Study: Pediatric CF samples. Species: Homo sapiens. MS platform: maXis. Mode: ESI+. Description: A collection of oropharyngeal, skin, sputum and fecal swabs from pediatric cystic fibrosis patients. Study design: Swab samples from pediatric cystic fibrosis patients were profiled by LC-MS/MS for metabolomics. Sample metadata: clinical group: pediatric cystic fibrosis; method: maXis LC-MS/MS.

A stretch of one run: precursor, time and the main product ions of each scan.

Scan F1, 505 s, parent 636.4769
mzs = [87.0407,99.0750,117.0876,119.0777,133.0837,137.1015,149.0578,151.1096,157.1189,158.1250,175.1289,176.1364,233.1707,234.2086,291.2094,309.2241,321.2378,322.2449,325.1967,326.2037,331.2191,337.1014,338.1038,367.2784,389.2416,393.2999,395.2369,395.3658,408.3054,435.2533,447.2948,523.3962,603.5321,633.4615,634.4153,634.4641];
intensities = [3.8,6.3,17.0,3.8,5.5,5.0,4.8,5.6,4.6,4.7,13.5,5.8,28.5,4.4,15.1,5.3,4.8,3.8,62.6,6.8,4.5,100.0,20.3,5.1,8.5,4.1,3.7,4.0,4.5,4.3,9.6,5.0,4.4,7.9,5.5,8.1];

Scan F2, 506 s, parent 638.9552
mzs = [115.0698,117.0866,133.0848,157.1175,173.1074,175.1301,204.1521,233.1712,244.1614,266.1546,273.1877,291.2130,293.2149,296.2946,307.1727,309.2364,325.1946,325.2729,326.1968,327.2174,330.1948,331.2305,337.1032,338.1051,339.2965,349.2627,389.2475,407.3003,429.2847,447.2836,505.3357,542.4000,621.4121,635.4034,637.3280,637.4018];
intensities = [7.5,42.7,7.3,5.2,5.3,36.8,7.4,32.2,11.4,4.5,7.3,18.3,4.3,5.0,4.9,5.2,84.5,10.3,11.9,7.4,4.6,5.0,100.0,26.0,7.4,5.9,9.9,4.2,5.0,11.2,7.6,4.9,6.7,5.0,4.5,8.4];

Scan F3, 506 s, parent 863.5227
mzs = [109.0228,133.0835,139.1078,155.0974,165.1138,177.1025,185.1568,211.2385,227.2359,229.2258,247.1953,250.1279,291.1224,299.2867,309.1841,327.1531,337.1011,341.2251,346.2480,353.1823,355.1175,365.1247,384.7062,405.3026,433.2856,511.2563,523.2897,545.3239,547.3307,549.2651,581.8392,601.5279,722.4510,845.6176,861.5491,863.5187];
intensities = [3.9,30.2,6.6,3.9,5.0,6.3,3.8,5.2,3.8,4.5,4.1,3.6,4.0,3.5,4.4,3.6,4.9,3.6,3.9,3.5,3.8,4.7,4.3,4.1,3.6,3.5,11.8,3.7,4.5,8.3,3.7,3.6,6.4,5.6,5.4,100.0];

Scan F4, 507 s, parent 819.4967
mzs = [89.0542,133.0820,157.1207,163.0712,163.1138,167.1076,169.1204,184.0709,221.1339,229.2170,259.1198,265.1604,283.1718,303.2398,306.1381,337.0969,350.2508,365.1325,366.1338,395.2228,401.2812,408.3106,429.2574,477.2751,477.3364,478.3495,493.7677,495.2482,495.2890,497.2662,503.2914,505.3058,667.0587,805.5582,817.5349,819.4974];
intensities = [4.0,4.2,4.4,3.8,2.9,3.0,2.9,13.1,3.0,2.9,2.8,5.3,5.3,2.8,4.5,3.1,3.1,10.8,6.2,3.1,3.1,3.0,2.9,3.8,4.0,3.3,2.9,3.0,3.0,7.2,3.5,2.8,2.9,3.2,5.4,100.0];

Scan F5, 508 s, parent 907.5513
mzs = [95.0852,109.0974,114.0605,139.1054,169.0435,193.1240,233.2252,245.2238,249.1852,267.1605,323.2545,324.1426,326.3904,386.1580,415.3532,433.2926,439.3474,482.2494,484.3803,491.3458,494.8663,495.3480,528.3254,553.3262,563.2758,565.3198,567.3212,601.3143,602.3102,603.3351,634.4467,645.4645,673.8624,726.3841,888.5212,907.5491];
intensities = [7.6,5.4,4.8,4.8,5.4,5.5,4.3,4.4,4.2,7.6,4.3,4.5,9.7,9.4,4.8,6.6,5.5,5.1,6.2,4.2,5.6,4.2,6.4,5.6,5.1,4.5,5.4,25.3,10.3,8.0,4.5,4.8,4.8,4.4,6.0,100.0];

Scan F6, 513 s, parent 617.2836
mzs = [95.0431,122.0205,145.0478,167.0667,170.0233,177.1456,183.0772,183.1314,207.0988,213.0499,213.0684,215.0629,239.0118,249.0759,259.1056,264.1081,269.1298,277.1372,317.1623,323.0873,337.0980,353.1889,355.2208,357.1808,383.1905,389.1636,459.2599,488.1751,512.1588,543.2073,561.2350,571.5405,613.4462,614.4233,615.4236,617.2855];
intensities = [6.1,6.4,7.3,9.7,6.3,6.1,8.1,6.3,8.7,6.3,6.3,6.1,6.2,6.3,7.2,7.5,6.7,9.8,10.0,6.9,17.7,6.4,8.5,6.8,8.3,7.5,6.2,6.5,7.7,13.2,18.0,5.9,6.3,14.3,45.3,100.0];

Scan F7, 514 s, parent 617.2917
mzs = [111.0738,123.0721,169.0254,177.0232,179.0606,195.0594,223.1436,257.0703,269.0914,269.1368,279.0712,301.1259,315.0961,317.1630,319.1160,321.0540,321.1248,321.1678,323.0810,331.0940,345.1856,353.1563,357.1978,365.1303,375.0354,389.1799,431.1039,431.2050,432.1104,481.2668,505.1929,510.1324,561.2355,613.4084,614.4091,615.4344];
intensities = [16.5,15.4,16.1,17.2,15.8,13.2,13.9,11.7,12.5,34.5,12.6,11.9,16.6,30.5,16.3,12.5,13.2,18.9,12.4,13.4,13.3,14.7,13.4,12.0,12.5,17.3,45.2,12.3,29.4,19.1,13.4,15.9,27.0,26.5,100.0,76.6];

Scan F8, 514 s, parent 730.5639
mzs = [97.0971,111.1115,133.0812,164.9151,165.0857,172.1181,175.0906,177.1081,184.0707,209.1509,211.2353,221.1313,223.1397,227.1261,230.1873,275.1314,299.2911,325.1999,350.1327,392.2853,397.2232,405.2623,411.1710,415.2730,421.2478,439.2815,481.2417,503.2914,613.4281,614.4193,681.4927,713.5469,715.5534,727.4494,727.4939,730.5630];
intensities = [6.0,11.7,51.4,7.8,8.1,6.0,8.4,24.9,100.0,6.8,10.1,20.4,6.5,10.3,6.0,6.1,12.4,9.5,6.0,10.3,6.5,6.4,6.6,10.8,7.6,7.8,9.2,6.3,10.4,8.0,6.3,16.8,9.3,6.5,6.4,9.8];

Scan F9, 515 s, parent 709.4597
mzs = [126.0858,144.0972,149.0560,184.0704,185.0695,247.2035,279.0553,283.2602,319.1889,323.0859,337.1006,357.2237,357.2560,358.2572,365.1331,366.1407,367.1207,395.2352,401.2208,401.2888,421.2564,437.2352,455.2913,508.3677,510.4480,511.4541,528.4594,546.4690,547.4695,689.4802,693.4690,707.3693,707.4500,707.4831,707.5564,709.4624];
intensities = [9.7,4.1,8.3,24.0,3.4,3.7,4.4,5.8,3.6,5.8,7.7,3.2,4.3,5.8,97.8,16.9,5.8,3.7,4.1,14.6,3.4,3.8,3.2,3.2,7.9,3.6,21.3,6.2,3.6,3.5,3.1,3.0,3.8,7.4,4.2,100.0];

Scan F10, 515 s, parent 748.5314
mzs = [87.1072,133.0784,143.0942,169.0248,175.0949,184.0702,185.1873,229.2640,249.8524,273.2332,274.2781,275.0846,283.1655,293.2217,313.2692,337.1056,338.1093,365.1259,371.2304,397.2059,403.2829,415.2344,416.2416,421.2612,422.2406,435.2061,485.2867,569.4392,584.3256,591.3347,688.4722,731.5112,732.5106,745.4413,745.4958,746.4485];
intensities = [9.6,19.4,11.4,21.0,11.8,16.7,11.6,11.4,10.5,27.3,9.8,15.0,10.0,10.7,17.1,59.4,10.0,10.4,12.5,11.9,10.4,15.0,10.6,29.7,10.2,13.1,15.2,11.5,10.0,19.1,10.3,100.0,21.9,15.1,27.1,18.1];

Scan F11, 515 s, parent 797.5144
mzs = [117.0884,144.0681,164.9142,177.1073,184.0699,204.0858,209.1138,211.1315,262.2480,263.2538,279.0554,322.2419,323.0924,337.0582,337.1020,337.1444,338.1015,401.2838,425.2085,479.2588,481.2747,482.2780,482.4314,483.2769,483.3657,484.3769,485.3568,486.3643,527.2264,546.8091,561.8662,601.3048,601.8657,776.5347,795.5594,797.5134];
intensities = [2.6,2.3,2.9,3.2,7.7,2.7,2.4,2.3,3.1,2.6,3.4,2.1,4.0,4.3,50.8,2.5,11.9,5.6,2.4,2.2,92.5,27.6,2.3,7.7,6.4,3.2,15.3,3.9,2.3,2.8,2.4,6.4,2.1,4.6,4.7,100.0];

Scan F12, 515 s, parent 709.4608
mzs = [127.0718,147.0432,149.0573,162.1045,177.1000,183.2088,184.0699,203.1091,229.1382,261.1040,279.0559,323.0819,324.0869,335.1764,337.1056,339.2409,357.2693,365.1344,366.1341,367.1396,368.1461,401.2875,402.2936,445.2997,449.2554,481.2726,510.4501,528.4641,529.4707,546.4697,547.4837,691.4969,706.3535,706.5201,707.4879,709.4611];
intensities = [5.6,3.0,4.9,3.7,3.3,3.3,33.3,2.6,3.5,2.6,7.2,11.7,4.2,2.6,7.3,3.6,7.6,86.8,15.6,3.5,3.5,8.2,6.5,3.2,4.3,5.1,13.5,21.5,3.0,12.9,4.1,2.5,3.3,7.1,8.6,100.0];

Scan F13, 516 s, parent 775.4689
mzs = [87.0420,91.0474,102.0656,109.0957,133.0806,135.0775,138.0493,151.0771,181.0483,184.0682,186.0643,204.0836,258.1116,273.0730,273.2730,276.2276,279.1600,282.2720,297.0597,307.1278,337.0994,342.2950,365.1360,383.1599,420.3560,423.3204,435.2123,435.3333,457.2707,457.3337,463.3152,465.3100,554.5159,572.5219,773.4682,775.4664];
intensities = [2.9,2.8,3.0,4.3,8.3,2.9,4.7,2.9,5.4,17.0,2.8,15.1,3.0,4.6,2.8,3.8,3.3,5.1,2.8,2.9,10.2,3.5,9.6,3.7,3.9,3.0,6.5,3.6,3.2,3.3,12.7,2.9,10.6,3.8,6.7,100.0];

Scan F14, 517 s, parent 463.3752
mzs = [95.0831,109.0947,111.1114,123.1126,135.0754,137.0932,137.1279,139.0692,143.0810,149.0915,163.1087,165.0875,166.0894,171.1105,175.1071,176.0804,177.0872,177.1226,179.1019,187.1057,189.0883,189.1244,190.0959,191.1048,203.1040,203.1378,205.1197,217.1153,219.1336,229.1178,231.1338,232.1385,233.1473,399.3185,427.3557];
intensities = [2.6,3.2,2.6,2.7,3.3,5.8,3.7,3.9,2.6,16.0,6.8,100.0,10.3,2.3,3.9,2.2,14.4,3.7,2.8,2.0,2.0,2.8,3.5,13.0,19.1,3.1,21.5,3.0,13.4,2.7,7.8,2.3,3.4,2.3,5.1];

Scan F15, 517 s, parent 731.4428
mzs = [89.0570,97.0601,109.0931,133.1374,155.1039,155.1802,184.0684,185.0719,191.1382,201.1556,244.2083,253.0762,265.1748,273.1619,306.2737,335.2095,337.1015,355.2618,365.1360,386.2688,415.2687,418.2924,419.3078,420.2916,421.2702,431.3211,439.3626,456.8448,484.2383,556.4559,597.7533,613.4009,728.5187,729.4586,729.4974,731.4454];
intensities = [2.7,3.4,2.8,3.1,3.2,3.2,48.6,10.6,3.2,2.7,2.8,2.6,3.0,2.6,4.3,2.7,6.7,3.1,4.8,2.7,2.6,4.5,4.5,3.0,3.4,3.1,2.9,3.1,2.6,3.1,2.6,3.1,3.0,7.2,6.3,100.0];

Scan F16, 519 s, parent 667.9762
mzs = [99.0759,115.0720,117.0862,118.0908,131.0643,133.0820,157.1157,166.1251,175.1295,186.1263,233.1706,234.1737,283.1656,283.2592,291.2090,309.2262,313.1951,325.1943,326.1989,337.1029,338.1039,365.1327,366.1380,389.2460,445.2828,447.2876,487.3273,502.4508,505.3394,563.3773,621.4084,653.4874,664.4957,665.4359,666.4414,667.9750];
intensities = [8.9,17.3,37.3,7.4,7.2,11.3,17.0,13.9,36.4,8.3,40.4,10.0,8.7,61.5,22.5,10.5,7.6,37.8,12.6,35.7,13.3,100.0,17.2,12.3,7.2,19.6,7.2,17.2,10.0,7.3,12.7,7.8,7.2,85.0,34.3,10.0];

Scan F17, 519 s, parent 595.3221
mzs = [97.1203,101.0545,135.1142,137.1284,152.9913,155.0035,162.9763,173.0772,180.9861,198.9972,199.0880,200.1583,201.1050,207.0613,219.0020,228.1130,234.9977,237.0498,262.9912,263.9963,264.0396,281.1297,283.1504,296.9971,319.0565,325.2010,355.2728,381.3566,409.1285,437.3037,444.7729,449.1898,551.2999,593.3605,593.4040,593.4265];
intensities = [6.2,6.0,6.6,6.3,7.4,5.7,9.1,8.9,100.0,21.0,5.8,19.7,5.7,6.0,12.5,6.0,20.2,11.8,87.8,12.5,5.8,7.8,6.1,9.1,22.0,9.5,5.7,11.5,6.9,6.4,6.0,8.2,6.1,10.2,9.9,11.8];

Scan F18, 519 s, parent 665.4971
mzs = [115.0710,117.0860,118.0887,157.1172,175.1296,176.1329,177.1101,186.1178,191.1006,215.1599,233.1693,255.1532,270.7016,291.2145,325.1984,337.1018,338.1030,339.0819,339.1065,347.2509,350.2546,363.0997,365.1354,366.1351,407.2987,447.2873,465.3353,484.4375,502.4423,505.3284,621.4105,645.4557,662.3881,662.4492,663.4573,663.4969];
intensities = [21.3,84.6,14.4,22.3,91.3,13.3,11.4,11.9,13.0,16.4,80.3,15.2,11.9,41.2,75.3,98.9,36.4,16.9,17.2,11.2,13.5,11.5,100.0,33.9,19.2,19.5,12.1,21.1,21.1,29.6,15.7,13.9,11.7,16.0,33.9,16.4];

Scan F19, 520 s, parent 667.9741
mzs = [117.0861,157.1186,159.1326,166.1255,175.1308,177.1124,186.1225,206.1333,215.1449,233.1707,234.1676,244.1602,255.1537,283.2582,291.2151,313.2022,325.1947,326.2051,331.2108,337.1013,347.2504,365.1351,366.1344,367.2703,371.2456,389.2550,390.2523,407.3038,445.2755,447.2906,448.3082,484.4274,505.3388,621.4019,665.4326,666.4406];
intensities = [61.7,23.1,7.1,7.1,33.6,5.7,17.0,7.0,10.8,43.6,9.1,7.2,13.9,31.6,32.6,13.3,36.4,8.2,16.5,17.1,24.2,55.7,12.7,7.8,5.7,13.2,5.5,7.5,5.7,9.4,7.7,7.3,12.3,7.3,100.0,35.0];

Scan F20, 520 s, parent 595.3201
mzs = [93.0651,95.0790,99.0030,133.0724,133.1003,152.9919,155.0677,162.9751,163.0749,165.1576,173.0715,177.1086,180.9857,183.0323,196.9762,197.0716,198.9890,200.1634,211.2340,219.0020,229.1406,237.0657,262.9902,281.0020,283.2550,284.2628,305.0914,319.0527,319.3159,353.0569,381.3575,412.2694,466.2086,592.3811,592.4385,593.3965];
intensities = [8.5,14.2,14.9,7.3,8.1,19.8,29.8,29.3,7.9,9.2,11.8,22.1,100.0,7.6,17.0,7.9,11.4,16.2,9.3,14.3,9.2,8.2,17.0,8.3,22.6,8.4,7.6,8.4,8.2,9.5,10.7,7.5,9.2,9.2,9.0,16.4];

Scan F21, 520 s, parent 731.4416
mzs = [82.0583,83.0894,89.0559,133.0838,144.0665,151.0082,163.0706,173.0183,184.0698,185.0729,189.1058,192.0708,208.0825,245.1382,249.1126,308.0915,326.2702,337.1041,337.2754,338.1084,339.2904,347.2555,368.1943,397.1048,407.2939,418.2908,420.3243,445.2380,486.3552,577.3246,578.7704,589.3480,706.8008,710.5381,729.4581,731.4444];
intensities = [3.3,2.4,2.5,5.6,2.8,2.8,3.1,2.5,48.7,2.4,3.9,2.7,3.7,2.5,2.8,3.5,2.4,10.5,4.3,3.3,2.4,2.9,2.6,2.4,2.4,11.5,2.3,2.4,3.7,3.3,2.4,2.6,2.3,2.4,4.2,100.0];

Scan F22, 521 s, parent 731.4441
mzs = [131.0798,133.0800,157.1197,165.0895,166.0947,184.0705,185.0727,186.0702,217.2024,221.1325,233.0821,233.1149,248.2026,252.0657,260.2249,272.2594,299.1238,303.2287,331.0410,337.1031,338.1028,339.2231,365.1967,384.3310,401.2226,418.2868,419.2882,421.2552,463.2845,598.6888,613.4128,661.3605,687.4596,708.4514,729.5336,731.4421];
intensities = [2.4,7.5,2.1,2.1,3.2,70.6,2.2,2.1,2.2,2.0,2.3,2.0,2.1,2.5,2.9,2.4,2.1,2.2,2.8,11.6,3.2,2.2,4.0,2.0,2.1,6.1,3.7,2.2,2.0,2.7,2.1,2.3,2.2,2.0,2.3,100.0];

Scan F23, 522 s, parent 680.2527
mzs = [337.1027,338.1069,339.1057,351.2262,365.1329,366.1349];
intensities = [51.4,7.8,2.2,3.7,100.0,25.1];

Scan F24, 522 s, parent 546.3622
mzs = [151.0709,169.0456,177.0518,178.0540,179.0660,180.0674,195.0605,205.0455,207.0622,223.0567,224.0618,225.0717,233.0423,241.0663,242.0720,251.0523,251.1255,252.0559,253.0611,267.1189,269.0619,270.0685,279.1191,280.1210,297.1317,307.1133,325.1228,326.1267,337.1021,381.1868,382.1914];
intensities = [3.3,4.2,18.6,5.3,18.0,2.0,7.4,8.3,16.7,59.7,6.9,3.5,7.0,15.6,3.1,100.0,2.4,9.6,2.2,2.4,30.5,3.3,13.7,3.7,4.3,9.6,11.1,3.6,2.7,2.1,2.3];

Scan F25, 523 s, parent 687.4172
mzs = [131.0687,159.1097,163.0733,243.0929,279.2306,297.2429,337.1112,347.2580,348.2581,365.1334,366.1324,367.1318,390.1776,687.4184];
intensities = [2.7,2.2,4.3,2.3,4.1,2.7,6.8,12.0,3.2,100.0,13.1,2.4,2.1,42.3];

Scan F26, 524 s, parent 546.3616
mzs = [151.0704,169.0458,177.0516,179.0670,180.0705,195.0623,205.0470,207.0622,208.0671,223.0565,224.0595,225.0674,233.0425,241.0664,251.0519,251.1242,252.0563,269.0624,270.0672,279.1193,280.1237,297.1293,307.1147,325.1263,337.1034,381.1862,543.3761];
intensities = [3.2,6.1,21.2,20.9,2.8,10.7,9.9,19.7,2.3,67.3,7.1,2.4,5.1,12.2,100.0,2.5,13.5,37.2,4.3,14.8,2.3,7.6,9.5,15.1,2.7,3.7,3.1];

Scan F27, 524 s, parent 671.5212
mzs = [109.0968,117.0849,140.0550,163.0674,173.1122,175.1302,188.1483,233.0459,241.1881,283.2602,311.2850,317.0400,332.2123,338.0859,347.2543,347.3173,348.2585,349.2616,351.2177,352.1439,365.1317,366.1346,389.2502,390.2509,428.3638,435.2103,493.3699,504.3223,551.3096,555.3882,619.3978,621.4203,668.4406,668.9675,669.4187,669.4636];
intensities = [2.9,6.7,2.8,9.0,3.2,5.3,2.7,2.7,2.6,3.4,3.2,2.9,3.4,2.7,100.0,5.6,21.6,3.0,2.8,2.9,3.8,5.4,2.7,3.4,2.7,3.6,3.3,3.5,3.1,2.9,2.9,5.3,4.9,3.9,4.3,8.3];

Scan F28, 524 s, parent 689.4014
mzs = [127.1098,137.1018,153.1231,163.1131,169.0265,177.1055,178.1098,184.0679,193.1567,243.0960,245.1451,309.2712,325.2744,347.2513,348.2589,349.1951,365.0896,365.1345,365.2004,366.1382,367.1376,375.2919,376.3768,377.2027,384.3773,389.1633,510.4137,526.4394,545.5185,549.4766,551.3193,615.4612,687.2731,687.3514,687.4197,687.4953];
intensities = [2.5,2.5,3.4,2.3,2.6,2.3,2.2,5.0,2.2,2.6,2.1,3.2,3.1,18.2,4.9,2.1,3.7,100.0,2.2,24.9,6.2,2.4,2.4,2.3,3.7,2.6,2.1,2.1,2.1,3.6,4.8,2.5,3.0,2.6,41.8,14.4];

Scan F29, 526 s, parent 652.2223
mzs = [133.0807,309.2749,310.2779,311.2813,325.1962,326.1953,337.1016,338.1047];
intensities = [3.7,56.9,10.7,2.2,4.4,3.0,100.0,18.1];

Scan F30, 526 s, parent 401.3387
mzs = [109.0584,121.0617,131.0824,135.0737,137.0555,138.0606,140.1501,149.0938,159.0757,163.0709,164.0746,177.0871,178.0892,191.1053,192.1019,312.2960,381.3166,399.2991];
intensities = [10.2,5.7,3.1,2.7,100.0,14.3,2.0,4.0,4.2,10.5,2.3,39.0,2.7,14.0,2.1,2.2,2.7,4.4];

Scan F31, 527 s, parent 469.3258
mzs = [133.0964,137.0920,137.1278,146.0918,154.0485,155.1086,159.0855,163.1451,171.0389,173.1298,187.0334,187.1492,188.0316,189.1613,202.1223,205.0463,205.0831,206.0523,229.1548,239.1464,251.1934,259.1637,259.1916,262.1833,273.2413,280.8524,283.2316,293.2171,319.2574,322.2790,323.1214,392.3655,394.1225,419.3203,467.3119,469.3246];
intensities = [7.6,9.9,4.3,4.6,4.2,5.5,4.2,6.5,5.0,4.6,100.0,4.8,5.7,5.1,5.4,5.7,5.7,6.2,5.1,4.3,5.7,4.2,5.6,4.3,5.3,4.9,4.2,5.3,5.0,4.6,4.1,4.9,4.1,4.1,5.0,19.1];

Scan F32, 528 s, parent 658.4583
mzs = [115.0705,123.1115,125.0280,125.0927,133.0800,134.0873,137.0901,145.0414,165.0882,165.1229,166.0933,178.1141,179.1437,185.1865,202.1102,209.0404,222.1403,223.1685,255.1530,273.2422,285.2328,307.2383,310.2832,337.1021,347.2514,365.1328,366.1273,375.2027,387.2348,485.2198,516.3279,613.4622,643.4431,655.3870,655.4369,658.4540];
intensities = [4.3,3.3,3.2,3.5,9.2,3.0,3.2,3.5,9.3,2.9,3.2,4.4,3.2,3.9,3.3,3.1,3.3,3.0,3.6,4.2,3.4,4.3,3.4,47.5,9.6,4.1,3.3,4.4,4.0,3.0,2.9,4.0,5.6,5.1,7.8,100.0];

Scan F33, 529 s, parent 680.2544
mzs = [165.0815,177.1086,243.0955,337.1019,338.1067,365.1335,366.1369,367.1411];
intensities = [2.5,2.1,3.6,41.9,11.0,100.0,28.5,3.4];

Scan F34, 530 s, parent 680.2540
mzs = [325.1971,337.1039,338.1079,339.1069,365.1332,366.1363,367.1462];
intensities = [2.6,51.1,9.1,2.2,100.0,19.0,3.9];

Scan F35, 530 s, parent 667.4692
mzs = [101.0684,108.0845,115.0706,117.0848,173.1160,177.1081,233.1742,273.2103,279.2332,289.2010,307.1536,313.2314,325.1989,327.2080,328.2542,337.1037,338.1064,339.1062,353.2455,365.1369,366.1346,369.2239,369.3519,389.2404,407.2921,415.2767,417.2834,420.3323,430.2899,445.2752,465.3882,501.2952,607.4605,651.4967,664.9442,665.4359];
intensities = [4.8,4.7,25.5,7.1,10.0,7.1,16.7,4.7,7.1,12.9,6.4,4.3,36.0,5.1,4.4,49.0,4.3,4.3,4.5,69.5,15.2,4.5,6.0,4.8,5.1,9.2,5.9,4.9,6.7,4.8,4.4,5.6,4.4,4.9,5.8,100.0];

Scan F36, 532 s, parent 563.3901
mzs = [124.0471,165.0843,207.0961,207.1317,208.1353,249.1426,251.1235,267.1526,309.2762,310.2799,311.2791,561.3854,563.3924];
intensities = [2.8,7.1,16.3,49.4,7.2,6.3,14.1,7.1,100.0,19.3,2.8,2.5,3.2];

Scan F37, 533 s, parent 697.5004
mzs = [117.0859,157.1183,175.1297,176.1370,177.1064,186.1254,215.1644,233.1711,259.0565,291.2147,309.2789,310.2808,313.1973,315.1180,337.1100,349.0579,349.2573,365.1289,367.0599,367.2668,389.2519,405.1115,423.1340,425.3134,442.3315,447.2918,479.1930,505.3345,553.2658,563.3837,609.3162,622.4260,679.4572,694.4545,695.3931,695.4518];
intensities = [70.0,38.6,100.0,29.2,13.4,17.7,14.7,89.1,19.2,30.6,50.8,14.0,13.8,14.8,23.4,16.7,11.4,15.1,17.1,28.3,16.3,15.7,22.5,15.1,11.2,36.4,23.3,19.0,20.1,13.8,13.9,11.6,11.6,11.8,24.2,30.6];

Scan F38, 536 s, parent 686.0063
mzs = [111.1113,115.0744,117.0861,133.0824,157.1199,159.1321,175.1262,176.1347,189.1600,233.1687,283.2760,291.2176,297.2412,297.2762,326.2625,327.2046,337.0988,337.2759,347.1642,349.1942,353.2509,365.1392,367.0612,367.2621,377.3178,425.3014,510.4120,526.4495,569.4826,607.4265,608.4368,633.4584,683.4395,683.4913,683.5345,684.4615];
intensities = [31.3,35.0,90.3,31.8,57.6,32.2,75.5,29.2,38.3,69.2,37.9,36.2,36.7,31.0,31.3,54.3,64.9,40.7,29.2,34.3,33.2,100.0,47.5,31.8,37.6,28.5,31.5,54.1,28.2,35.8,32.7,29.4,37.6,37.9,41.4,35.0];

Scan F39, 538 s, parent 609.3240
mzs = [86.0940,99.0381,109.1086,111.0795,119.0884,179.1741,189.1592,247.2392,262.9962,305.2925,309.2759,310.2817,327.2251,328.2273,342.2455,365.1355,367.1117,379.1280,395.3645,407.2001,413.3801,423.1187,423.1964,457.3269,479.2567,480.2558,497.2087,498.1853,507.2547,525.2592,553.2592,554.2636,607.2997,607.3808,607.4197,609.3213];
intensities = [5.7,6.2,5.5,6.7,5.8,6.4,5.9,15.5,7.2,12.7,24.2,6.8,58.5,7.9,5.6,8.6,5.9,8.8,13.5,5.7,16.8,6.5,6.8,6.9,17.3,14.1,10.4,5.5,8.1,5.5,36.2,12.2,10.7,9.6,9.3,100.0];

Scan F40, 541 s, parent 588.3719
mzs = [113.0556,165.0146,190.9934,209.0050,210.0076,237.0004,238.0042,255.0108,256.0151,261.1076,308.2919,311.0736,312.0861,585.4304,586.3633,586.4872];
intensities = [3.5,4.8,13.3,53.1,5.9,100.0,9.6,65.9,8.7,5.3,2.3,12.2,2.0,4.5,2.1,2.9];
